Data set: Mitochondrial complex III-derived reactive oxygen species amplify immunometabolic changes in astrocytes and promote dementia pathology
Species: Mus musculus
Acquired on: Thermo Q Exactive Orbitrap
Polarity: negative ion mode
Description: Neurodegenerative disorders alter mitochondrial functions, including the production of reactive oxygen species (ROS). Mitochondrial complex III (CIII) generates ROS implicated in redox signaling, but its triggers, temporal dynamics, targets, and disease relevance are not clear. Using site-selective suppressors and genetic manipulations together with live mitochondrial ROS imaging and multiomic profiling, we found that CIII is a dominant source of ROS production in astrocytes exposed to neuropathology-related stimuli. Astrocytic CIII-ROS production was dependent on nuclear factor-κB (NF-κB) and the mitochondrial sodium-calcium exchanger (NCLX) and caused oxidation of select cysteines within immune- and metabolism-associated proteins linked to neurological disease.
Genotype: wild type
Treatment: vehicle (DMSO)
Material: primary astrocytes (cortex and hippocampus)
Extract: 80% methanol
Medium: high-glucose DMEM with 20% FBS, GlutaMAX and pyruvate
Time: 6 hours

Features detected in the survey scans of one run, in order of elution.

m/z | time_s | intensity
824.581 | 107 | 8.0e4
852.575 | 107 | 7.9e4
854.590 | 107 | 7.6e4
870.579 | 107 | 7.3e4
850.596 | 107 | 6.4e4
718.315 | 107 | 5.9e4
888.573 | 107 | 5.6e4
826.594 | 107 | 4.8e4
816.533 | 107 | 4.8e4
93.401 | 107 | 4.3e4
96.292 | 107 | 4.1e4
846.584 | 107 | 4.1e4
828.573 | 107 | 3.8e4
815.563 | 107 | 3.5e4
914.589 | 107 | 3.3e4
748.528 | 108 | 4.4e5
764.519 | 108 | 3.0e5
844.606 | 108 | 2.9e5
722.513 | 108 | 2.7e5
313.078 | 108 | 2.4e5
738.508 | 108 | 1.6e5
820.566 | 108 | 1.4e5
287.143 | 108 | 1.2e5
343.170 | 108 | 9.3e4
792.540 | 108 | 7.5e4
852.611 | 108 | 7.5e4
742.538 | 108 | 7.5e4
862.560 | 108 | 7.3e4
777.561 | 108 | 4.6e4
241.056 | 108 | 4.6e4
421.226 | 108 | 3.9e4
830.591 | 108 | 3.7e4
714.507 | 108 | 3.5e4
235.181 | 108 | 3.4e4
816.576 | 109 | 4.2e5
838.560 | 109 | 3.0e5
792.577 | 109 | 2.9e5
804.576 | 109 | 1.3e5
465.289 | 109 | 8.6e4
789.549 | 109 | 7.8e4
826.560 | 109 | 5.9e4
437.290 | 109 | 5.0e4
344.173 | 109 | 4.4e4
166.040 | 109 | 4.1e4
339.327 | 109 | 4.1e4
166.066 | 109 | 3.8e4
334.283 | 109 | 3.7e4
802.560 | 109 | 3.6e4
489.343 | 109 | 3.4e4
132.900 | 109 | 3.4e4
87.843 | 109 | 3.3e4
766.539 | 110 | 4.3e5
239.060 | 110 | 4.2e5
883.534 | 110 | 2.2e5
810.529 | 110 | 2.0e5
388.155 | 110 | 1.9e5
834.529 | 110 | 1.9e5
750.543 | 110 | 1.7e5
293.179 | 110 | 9.6e4
389.291 | 110 | 9.6e4
812.543 | 110 | 8.9e4
90.958 | 110 | 5.5e4
417.322 | 110 | 5.5e4
467.304 | 110 | 5.0e4
752.552 | 110 | 3.8e4
279.163 | 110 | 3.6e4
272.119 | 112 | 1.4e5
223.028 | 112 | 1.2e5
321.174 | 112 | 1.2e5
716.523 | 112 | 9.5e4
445.199 | 112 | 9.5e4
794.546 | 112 | 8.0e4
250.145 | 112 | 7.7e4
814.560 | 112 | 7.6e4
776.555 | 112 | 7.5e4
775.547 | 112 | 6.4e4
467.265 | 112 | 5.2e4
70.818 | 112 | 4.8e4
153.868 | 112 | 4.7e4
415.307 | 112 | 4.7e4
73.250 | 112 | 4.3e4
309.173 | 112 | 4.3e4
404.150 | 112 | 4.2e4
70.565 | 112 | 4.0e4
832.512 | 112 | 3.7e4
700.528 | 112 | 3.6e4
311.168 | 113 | 3.9e5
325.184 | 113 | 2.8e5
788.546 | 113 | 2.1e5
156.912 | 113 | 1.8e5
836.544 | 113 | 1.7e5
333.280 | 113 | 1.6e5
339.200 | 113 | 1.2e5
280.135 | 113 | 1.2e5
473.218 | 113 | 1.2e5
158.910 | 113 | 1.1e5
786.529 | 113 | 6.9e4
309.109 | 113 | 6.8e4
239.140 | 113 | 6.3e4
808.513 | 113 | 5.1e4
